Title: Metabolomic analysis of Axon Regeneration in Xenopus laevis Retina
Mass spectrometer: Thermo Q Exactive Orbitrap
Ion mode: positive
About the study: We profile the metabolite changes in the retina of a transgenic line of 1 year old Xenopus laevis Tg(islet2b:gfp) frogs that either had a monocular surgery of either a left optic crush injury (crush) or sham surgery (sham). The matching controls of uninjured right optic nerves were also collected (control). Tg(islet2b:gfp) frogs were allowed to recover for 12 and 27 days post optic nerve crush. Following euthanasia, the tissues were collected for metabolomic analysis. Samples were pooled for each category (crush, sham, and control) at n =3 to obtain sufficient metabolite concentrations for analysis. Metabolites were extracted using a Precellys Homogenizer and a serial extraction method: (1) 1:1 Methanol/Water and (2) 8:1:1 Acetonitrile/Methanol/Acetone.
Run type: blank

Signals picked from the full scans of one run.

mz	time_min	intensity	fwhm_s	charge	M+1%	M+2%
507.328	1.25	8.6e4	11	-	-	-
496.093	1.25	8.1e4	13	-	-	-
536.364	1.25	8.0e4	8	-	-	-
611.354	1.25	7.5e4	8	-	-	-
497.235	1.25	7.3e4	13	-	-	-
615.326	1.25	6.8e4	11	-	-	-
417.208	1.25	6.5e4	6	-	-	-
595.380	1.25	6.1e4	9	-	-	-
722.503	1.25	6.1e4	11	-	-	-
433.283	1.25	5.8e4	12	-	-	-
349.328	1.25	5.5e4	10	-	-	-
373.219	1.25	5.3e4	9	-	-	-
547.402	1.25	5.2e4	12	-	-	-
655.380	1.25	5.0e4	6	-	-	-
477.309	1.25	4.4e4	8	-	-	-
541.261	1.25	4.3e4	12	-	-	-
526.430	1.25	4.2e4	12	-	-	-
399.307	1.25	4.2e4	8	-	-	-
284.458	1.25	4.0e4	10	-	-	-
375.161	1.25	3.8e4	11	-	-	-
525.287	1.25	3.5e4	8	-	-	-
233.201	1.30	5.2e5	11	1	16	-
130.159	1.30	4.9e5	12	-	-	-
256.175	1.30	4.8e5	13	-	-	-
228.268	1.30	4.7e5	11	-	-	-
100.112	1.30	4.4e5	11	-	-	-
90.092	1.30	4.3e5	12	-	-	-
139.123	1.30	4.1e5	11	-	-	-
346.309	1.30	3.7e5	12	1	24	-
88.112	1.30	3.7e5	6	-	-	-
281.099	1.30	3.6e5	12	-	-	-
114.128	1.30	3.2e5	12	-	-	-
141.138	1.30	3.0e5	12	-	-	-
111.092	1.30	2.4e5	10	-	-	-
97.076	1.30	2.2e5	6	-	-	-
309.226	1.30	2.2e5	8	-	-	-
174.185	1.30	2.1e5	12	-	-	-
146.117	1.30	2.1e5	11	-	-	-
271.151	1.30	1.7e5	11	-	-	-
278.568	1.30	1.6e5	10	-	-	-
259.151	1.30	1.5e5	11	-	-	-
155.154	1.30	1.5e5	11	-	-	-
167.154	1.30	1.5e5	11	-	-	-
242.284	1.30	1.3e5	13	-	-	-
75.045	1.30	1.3e5	21	-	-	-
245.135	1.30	1.3e5	11	-	-	-
277.104	1.30	1.2e5	11	-	-	-
289.140	1.30	1.1e5	11	-	-	-
255.156	1.30	9.5e4	13	-	-	-
329.193	1.30	9.0e4	11	-	-	-
75.094	1.30	8.9e4	13	-	-	-
319.283	1.30	8.8e4	10	-	-	-
315.177	1.30	8.0e4	11	-	-	-
655.400	1.30	7.8e4	13	-	-	-
303.141	1.30	7.3e4	11	-	-	-
231.120	1.30	6.7e4	8	-	-	-
392.213	1.30	6.7e4	12	-	-	-
347.182	1.30	5.7e4	11	-	-	-
352.170	1.30	5.7e4	11	-	-	-
719.351	1.30	5.3e4	16	-	-	-
183.162	1.30	4.5e4	8	-	-	-
148.993	1.30	4.4e4	9	-	-	-
254.284	1.30	4.3e4	13	-	-	-
340.393	1.30	4.0e4	14	-	-	-
134.117	1.30	3.8e4	7	-	-	-
124.087	1.32	1.6e5	35	-	-	-
182.190	1.34	4.1e5	12	-	-	-
291.216	1.34	3.5e5	8	-	-	-
196.206	1.34	2.9e5	12	-	-	-
239.148	1.34	1.3e5	13	-	-	-
284.342	1.34	8.4e4	7	-	-	-
186.185	1.34	3.8e4	8	-	-	-
217.077	1.36	2.7e5	12	1	12	-
348.325	1.36	1.7e5	12	-	-	-
341.265	1.36	1.3e5	13	-	-	-
141.102	1.36	1.3e5	12	-	-	-
83.063	1.36	8.3e4	11	-	-	-
458.346	1.36	5.8e4	12	-	-	-
700.419	1.36	4.3e4	13	-	-	-
389.177	1.36	4.3e4	13	-	-	-
448.362	1.36	3.5e4	6	-	-	-
240.180	1.38	5.1e5	13	1	14	-
602.236	1.38	3.4e5	6	1	39	-
336.273	1.38	3.0e5	12	-	-	-
322.135	1.38	2.6e5	5	1	22	-
350.166	1.38	2.6e5	12	-	-	-
522.318	1.38	2.3e5	12	1	30	-
295.088	1.38	1.8e5	12	-	-	-
271.274	1.38	1.8e5	13	-	-	-
444.331	1.38	1.7e5	13	-	-	-
630.267	1.38	1.7e5	6	1	44	-
478.292	1.38	1.6e5	12	-	-	-
698.422	1.38	1.6e5	12	-	-	-
258.278	1.38	1.5e5	13	-	-	-
364.341	1.38	1.5e5	5	-	-	-
309.246	1.38	1.4e5	6	-	-	-
347.130	1.38	1.3e5	5	-	-	-
338.166	1.38	1.2e5	5	-	-	-
254.195	1.38	1.1e5	13	-	-	-
116.071	1.38	1.0e5	24	-	-	-
290.166	1.38	9.9e4	12	-	-	-
428.336	1.38	9.1e4	5	-	-	-
460.275	1.38	9.1e4	5	-	-	-
472.362	1.38	8.5e4	13	-	-	-
378.357	1.38	8.2e4	13	-	-	-
489.361	1.38	8.2e4	5	-	-	-
252.216	1.38	8.1e4	5	-	-	-
391.192	1.38	7.7e4	14	-	-	-
366.284	1.38	7.7e4	5	-	-	-
452.321	1.38	7.6e4	13	-	-	-
621.439	1.38	7.0e4	13	-	-	-
408.367	1.38	7.0e4	5	-	-	-
380.213	1.38	7.0e4	5	-	-	-
551.252	1.38	6.8e4	4	-	-	-
361.145	1.38	5.8e4	12	-	-	-
230.247	1.38	5.5e4	13	-	-	-
366.197	1.38	5.3e4	13	-	-	-
332.271	1.38	4.7e4	13	-	-	-
132.003	1.45	1.9e5	3	-	-	-
146.019	1.45	1.4e5	4	-	-	-
90.977	1.45	1.4e5	6	-	-	-
305.156	1.46	4.9e5	4	-	-	-
313.198	1.46	4.5e5	4	1	18	-
165.051	1.46	4.5e5	8	-	-	-
337.146	1.46	4.1e5	8	1	19	-
182.190	1.46	3.9e5	4	-	-	-
233.201	1.46	3.6e5	4	-	-	-
217.077	1.46	3.5e5	8	-	-	-
228.268	1.46	3.3e5	8	-	-	-
139.123	1.46	3.1e5	4	-	-	-
291.216	1.46	2.9e5	4	-	-	-
146.117	1.46	2.6e5	4	-	-	-
196.206	1.46	2.6e5	8	-	-	-
141.138	1.46	2.5e5	4	-	-	-
318.278	1.46	2.3e5	8	1	35	-
271.151	1.46	2.2e5	4	-	-	-
371.091	1.46	2.1e5	8	-	-	-
174.185	1.46	2.1e5	4	-	-	-
173.078	1.46	2.0e5	5	-	-	-
314.304	1.46	1.8e5	9	-	-	-
326.377	1.46	1.7e5	8	-	-	-
348.325	1.46	1.7e5	8	1	29	-
309.226	1.46	1.7e5	4	-	-	-
74.096	1.46	1.6e5	4	-	-	-
361.365	1.46	1.6e5	8	-	-	-
319.295	1.46	1.5e5	8	-	-	-
239.148	1.46	1.4e5	8	-	-	-
155.154	1.46	1.4e5	4	-	-	-
296.294	1.46	1.2e5	8	-	-	-
167.154	1.46	1.2e5	4	-	-	-
338.260	1.46	1.2e5	8	-	-	-
341.265	1.46	1.2e5	4	-	-	-
365.156	1.46	1.1e5	4	-	-	-
366.291	1.46	1.1e5	8	-	-	-
141.102	1.46	1.1e5	4	-	-	-
184.045	1.46	1.1e5	7	-	-	-
242.284	1.46	1.1e5	4	-	-	-
259.151	1.46	1.1e5	4	-	-	-
449.286	1.46	1.1e5	8	-	-	-
321.130	1.46	1.0e5	8	-	-	-
327.250	1.46	9.8e4	4	-	-	-
277.104	1.46	9.8e4	8	-	-	-
245.135	1.46	9.5e4	4	-	-	-
579.160	1.46	9.5e4	9	-	-	-
255.156	1.46	9.2e4	8	-	-	-
228.232	1.46	9.0e4	8	-	-	-
91.054	1.46	8.9e4	4	-	-	-
409.182	1.46	8.7e4	4	-	-	-
317.048	1.46	8.4e4	6	-	-	-
479.094	1.46	7.7e4	8	-	-	-
289.140	1.46	7.4e4	8	-	-	-
315.177	1.46	7.4e4	4	-	-	-
329.193	1.46	7.1e4	4	-	-	-
172.169	1.46	7.0e4	4	-	-	-
355.281	1.46	6.9e4	4	-	-	-
631.299	1.46	6.8e4	4	-	-	-
303.141	1.46	6.8e4	8	-	-	-
302.284	1.46	6.7e4	8	-	-	-
233.078	1.46	6.3e4	5	-	-	-
272.294	1.46	6.3e4	21	-	-	-
237.169	1.46	5.8e4	8	-	-	-
405.260	1.46	5.6e4	8	-	-	-
187.094	1.46	3.6e4	5	-	-	-
352.232	1.47	4.2e4	19	-	-	-
329.235	1.47	3.9e4	11	-	-	-
709.491	1.47	3.7e4	7	-	-	-
355.287	1.47	3.5e4	6	-	-	-
480.289	1.51	5.2e4	8	-	-	-
256.175	1.53	5.3e5	8	-	-	-
284.206	1.53	4.7e5	8	-	-	-
336.273	1.53	4.5e5	7	-	-	-
388.253	1.53	4.1e5	8	-	-	-
387.086	1.53	4.1e5	8	1	19	-
602.236	1.53	3.9e5	6	1	51	-
278.067	1.53	3.7e5	8	2	38	-
346.310	1.53	3.6e5	8	-	-	-
532.383	1.53	3.5e5	8	-	-	-
326.253	1.53	3.5e5	7	-	-	-
322.135	1.53	3.4e5	7	1	23	-
350.326	1.53	3.3e5	7	-	-	-
336.310	1.53	3.1e5	7	1	23	-
196.004	1.53	3.0e5	8	-	-	-
566.344	1.53	2.9e5	8	-	-	-
350.166	1.53	2.8e5	8	-	-	-
522.318	1.53	2.6e5	8	-	-	-
630.267	1.53	2.5e5	4	1	33	-
495.089	1.53	2.4e5	8	-	-	-
444.331	1.53	2.3e5	4	-	-	-
620.435	1.53	2.3e5	8	-	-	-
354.284	1.53	2.2e5	7	-	-	-
347.130	1.53	2.2e5	4	-	-	-
432.279	1.53	2.1e5	8	1	23	-
478.292	1.53	2.1e5	7	-	-	-
299.305	1.53	2.1e5	8	-	-	-
313.320	1.53	2.0e5	8	-	-	-
111.092	1.53	1.9e5	4	-	-	-
295.088	1.53	1.8e5	8	-	-	-
285.289	1.53	1.7e5	8	-	-	-
511.084	1.53	1.7e5	8	-	-	-
364.341	1.53	1.6e5	7	-	-	-
320.294	1.53	1.6e5	8	-	-	-
355.124	1.53	1.5e5	4	-	-	-
312.289	1.53	1.5e5	8	-	-	-
546.399	1.53	1.5e5	4	-	-	-
408.244	1.53	1.4e5	6	-	-	-
664.462	1.53	1.3e5	8	-	-	-
254.196	1.53	1.3e5	7	-	-	-
590.425	1.53	1.2e5	8	-	-	-
460.275	1.53	1.2e5	7	-	-	-
403.192	1.53	1.2e5	8	-	-	-
502.372	1.53	1.2e5	8	-	-	-
262.135	1.53	1.2e5	4	-	-	-
405.052	1.53	1.2e5	8	-	-	-
285.327	1.53	1.1e5	6	-	-	-
634.451	1.53	1.1e5	8	-	-	-
293.108	1.53	1.0e5	8	-	-	-
678.477	1.53	9.6e4	4	-	-	-
462.297	1.53	9.5e4	4	-	-	-
483.247	1.53	9.2e4	8	-	-	-
568.341	1.53	9.2e4	7	-	-	-
489.360	1.53	8.9e4	23	-	-	-
380.336	1.53	8.9e4	4	-	-	-
524.315	1.53	8.4e4	7	-	-	-
374.341	1.53	8.2e4	4	-	-	-
394.352	1.53	6.9e4	7	-	-	-
612.367	1.53	6.8e4	8	-	-	-
506.323	1.53	6.7e4	8	-	-	-
332.271	1.53	5.4e4	8	-	-	-
375.161	1.53	4.9e4	6	-	-	-
310.258	1.53	4.2e4	7	-	-	-
560.414	1.53	4.0e4	4	-	-	-
366.161	1.53	3.9e4	22	-	-	-
424.362	1.53	3.6e4	12	-	-	-
87.092	1.55	4.7e5	6	-	-	-
141.138	1.60	5.1e5	8	-	-	-
309.226	1.60	4.3e5	4	-	-	-
239.148	1.60	3.1e5	8	-	-	-
111.092	1.60	3.0e5	15	-	-	-
90.977	1.60	1.7e5	7	-	-	-
319.283	1.60	1.5e5	4	-	-	-
155.117	1.60	1.3e5	9	-	-	-
259.114	1.60	1.3e5	12	-	-	-
121.974	1.60	1.2e5	8	-	-	-
305.267	1.60	1.2e5	7	-	-	-
479.094	1.60	1.2e5	20	-	-	-
283.174	1.60	1.1e5	10	-	-	-
126.111	1.60	9.8e4	12	-	-	-
306.306	1.60	9.6e4	19	-	-	-
234.204	1.60	9.5e4	12	-	-	-
279.065	1.60	8.4e4	22	-	-	-
333.299	1.60	8.0e4	8	-	-	-
223.153	1.60	7.4e4	8	-	-	-
280.190	1.60	5.1e4	16	-	-	-
153.138	1.63	1.2e5	12	-	-	-
180.174	1.64	8.0e4	8	-	-	-
345.245	1.64	7.9e4	14	-	-	-
96.058	1.64	4.3e4	9	-	-	-
217.077	1.66	5.3e5	9	1	14	-
146.117	1.66	5.2e5	8	-	-	-
228.268	1.66	5.1e5	8	-	-	-
278.066	1.66	5.0e5	10	2	38	-
271.151	1.66	4.6e5	8	-	-	-
114.128	1.66	4.1e5	15	-	-	-
354.147	1.66	4.0e5	7	-	-	-
174.185	1.66	3.9e5	7	-	-	-
371.091	1.66	3.5e5	8	1	20	-
314.304	1.66	3.5e5	7	-	-	-
270.278	1.66	3.2e5	7	-	-	-
155.154	1.66	3.2e5	8	-	-	-
173.078	1.66	3.2e5	8	-	-	-
348.325	1.66	2.9e5	8	-	-	-
158.154	1.66	2.6e5	8	-	-	-
141.102	1.66	2.5e5	7	-	-	-
313.320	1.66	2.5e5	14	-	-	-
295.087	1.66	2.4e5	10	-	-	-
252.188	1.66	2.4e5	8	-	-	-
511.084	1.66	2.3e5	15	-	-	-
186.185	1.66	2.3e5	7	-	-	-
444.331	1.66	2.3e5	15	-	-	-
326.377	1.66	2.3e5	7	-	-	-
478.292	1.66	2.3e5	15	-	-	-
172.169	1.66	2.2e5	8	-	-	-
329.192	1.66	2.2e5	7	-	-	-
144.138	1.66	2.2e5	8	-	-	-
167.154	1.66	2.1e5	8	-	-	-
321.130	1.66	2.1e5	8	-	-	-
228.232	1.66	2.1e5	5	-	-	-
341.265	1.66	2.1e5	8	-	-	-
271.274	1.66	2.1e5	15	-	-	-
259.151	1.66	2.0e5	8	-	-	-
299.305	1.66	2.0e5	14	-	-	-
355.123	1.66	2.0e5	15	-	-	-
200.200	1.66	2.0e5	5	-	-	-
245.135	1.66	1.8e5	7	-	-	-
327.250	1.66	1.8e5	8	-	-	-
278.080	1.66	1.8e5	9	-	-	-
277.104	1.66	1.8e5	8	-	-	-
214.216	1.66	1.7e5	10	-	-	-
258.278	1.66	1.7e5	15	-	-	-
361.365	1.66	1.7e5	14	-	-	-
242.283	1.66	1.6e5	8	-	-	-
330.314	1.66	1.6e5	8	-	-	-
229.140	1.66	1.6e5	8	-	-	-
255.156	1.66	1.6e5	8	-	-	-
242.247	1.66	1.6e5	7	-	-	-
289.140	1.66	1.6e5	7	-	-	-
483.247	1.66	1.5e5	7	-	-	-
366.291	1.66	1.5e5	15	-	-	-
303.141	1.66	1.5e5	8	-	-	-
302.283	1.66	1.5e5	7	-	-	-
270.315	1.66	1.5e5	8	-	-	-
195.149	1.66	1.5e5	9	-	-	-
368.424	1.66	1.4e5	15	-	-	-
315.177	1.66	1.4e5	7	-	-	-
280.087	1.66	1.4e5	8	-	-	-
333.151	1.66	1.4e5	10	-	-	-
289.125	1.66	1.4e5	11	-	-	-
265.084	1.66	1.4e5	7	-	-	-
272.294	1.66	1.3e5	20	-	-	-
345.230	1.66	1.3e5	14	-	-	-
130.122	1.66	1.3e5	8	-	-	-
380.213	1.66	1.3e5	14	-	-	-
371.239	1.66	1.3e5	7	-	-	-
132.102	1.66	1.2e5	8	-	-	-
233.078	1.66	1.2e5	8	-	-	-
218.107	1.66	1.2e5	8	-	-	-
587.273	1.66	1.2e5	7	-	-	-
553.312	1.66	1.2e5	7	-	-	-
355.281	1.66	1.2e5	8	-	-	-
254.283	1.66	1.2e5	22	-	-	-
280.299	1.66	1.1e5	12	-	-	-
213.109	1.66	1.1e5	9	-	-	-
581.364	1.66	1.1e5	14	-	-	-
316.320	1.66	1.0e5	7	-	-	-
631.299	1.66	1.0e5	14	-	-	-
312.362	1.66	1.0e5	24	-	-	-
611.373	1.66	9.6e4	16	-	-	-
281.079	1.66	9.5e4	14	-	-	-
237.169	1.66	9.1e4	8	-	-	-
722.503	1.66	9.1e4	19	-	-	-
230.247	1.66	8.7e4	21	-	-	-
509.286	1.66	8.3e4	12	-	-	-
187.094	1.66	8.3e4	12	-	-	-
183.193	1.66	8.1e4	24	-	-	-
506.323	1.66	7.7e4	15	-	-	-
201.109	1.66	7.7e4	10	-	-	-
71.082	1.66	7.7e4	22	-	-	-
699.425	1.66	7.5e4	13	-	-	-
342.211	1.66	7.5e4	10	-	-	-
129.138	1.66	7.2e4	7	-	-	-
293.045	1.66	7.1e4	21	-	-	-
286.064	1.66	7.0e4	14	-	-	-
77.039	1.66	6.5e4	8	-	-	-
461.279	1.66	6.4e4	12	-	-	-
307.078	1.66	6.3e4	29	-	-	-
297.297	1.66	6.3e4	12	-	-	-
178.122	1.66	6.2e4	14	-	-	-
328.195	1.66	6.1e4	14	-	-	-
353.180	1.66	5.6e4	12	-	-	-
131.064	1.66	5.3e4	11	-	-	-
238.201	1.66	4.9e4	6	-	-	-
157.133	1.66	4.7e4	8	-	-	-
143.118	1.66	4.6e4	22	-	-	-
95.061	1.68	6.0e4	7	-	-	-
72.081	1.70	4.0e5	27	-	-	-
346.310	1.74	4.8e5	7	1	25	-
88.112	1.74	4.3e5	5	-	-	-
532.383	1.74	3.8e5	15	-	-	-
566.344	1.74	3.8e5	14	-	-	-
393.208	1.74	3.6e5	4	-	-	-
301.329	1.74	3.5e5	7	-	-	-
576.409	1.74	3.4e5	15	1	39	-
318.278	1.74	3.3e5	7	-	-	-
610.370	1.74	3.3e5	15	-	-	-
312.289	1.74	3.2e5	7	-	-	-
579.160	1.74	2.8e5	7	-	-	-
620.435	1.74	2.5e5	16	-	-	-
654.396	1.74	2.4e5	15	1	29	26
365.156	1.74	2.4e5	7	-	-	-
493.312	1.74	2.3e5	4	-	-	-
